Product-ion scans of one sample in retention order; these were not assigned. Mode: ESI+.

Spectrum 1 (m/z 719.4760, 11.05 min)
strong (>30%): 184.073 575.501 719.466
medium (5-30%): 99.082 181.049 265.072 524.350 576.504 607.348 636.485 658.461 659.457 716.503 717.475

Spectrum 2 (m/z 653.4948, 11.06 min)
strong (>30%): 653.495
medium (5-30%): 137.081 165.134 221.081 242.124 265.272 279.088 285.100 337.273 371.248 444.268 538.338 650.458 651.490

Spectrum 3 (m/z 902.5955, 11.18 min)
strong (>30%): 902.594
medium (5-30%): 321.129 349.128 364.166 367.134 377.193 423.207 479.281 817.141 842.583 846.560 899.590 899.663 900.584

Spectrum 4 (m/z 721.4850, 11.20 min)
strong (>30%): 184.072 719.471 721.487
medium (5-30%): 165.165 177.083 181.050 221.081 265.071 267.086 286.099 391.285 608.350 661.466 662.471

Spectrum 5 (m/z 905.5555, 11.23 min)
strong (>30%): 902.594 903.590 905.553
medium (5-30%): 130.097 191.048 283.993 305.974 309.009 327.144 349.133 423.193 506.282 524.144 574.337

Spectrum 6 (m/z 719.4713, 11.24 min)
strong (>30%): 184.073 719.470
medium (5-30%): 179.104 221.080 249.074 267.087 285.101 286.101 341.161 401.419 462.289 575.499 661.490 717.423

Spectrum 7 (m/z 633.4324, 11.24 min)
strong (>30%): 337.272 521.305 633.437
medium (5-30%): 147.117 179.146 203.067 222.054 225.157 265.220 409.178 445.336 522.310 599.508 631.437

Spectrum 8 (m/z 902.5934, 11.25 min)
strong (>30%): 902.595
medium (5-30%): 348.760 349.129 367.146 377.188 401.232 403.182 406.186 416.177 424.203 564.224 898.787 899.597 900.593

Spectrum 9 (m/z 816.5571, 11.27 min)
strong (>30%): 184.070 323.113 813.554 814.553 816.557
medium (5-30%): 277.111 305.102 324.114 379.173 380.169 397.181 453.248 753.537 756.532

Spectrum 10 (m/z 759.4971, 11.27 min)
strong (>30%): 184.074 759.496
medium (5-30%): 185.073 260.097 263.132 280.093 305.200 341.197 359.020 424.278 442.273 498.340 756.525 757.566

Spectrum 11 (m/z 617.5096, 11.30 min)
strong (>30%): 177.087
medium (5-30%): 108.052 133.085 151.102 193.118 203.104 249.153 265.173 309.200 337.238 337.278 469.350 614.463 617.505

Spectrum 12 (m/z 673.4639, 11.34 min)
strong (>30%): 673.468
medium (5-30%): 80.947 124.094 174.128 178.106 235.132 337.270 449.221 457.364 561.340 613.499 614.478 669.459 670.566

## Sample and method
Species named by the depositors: Homo sapiens
Acquired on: maXis
Food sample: FF10
Material: fermented food
Dataset: CF Sputum vs. Food
MassIVE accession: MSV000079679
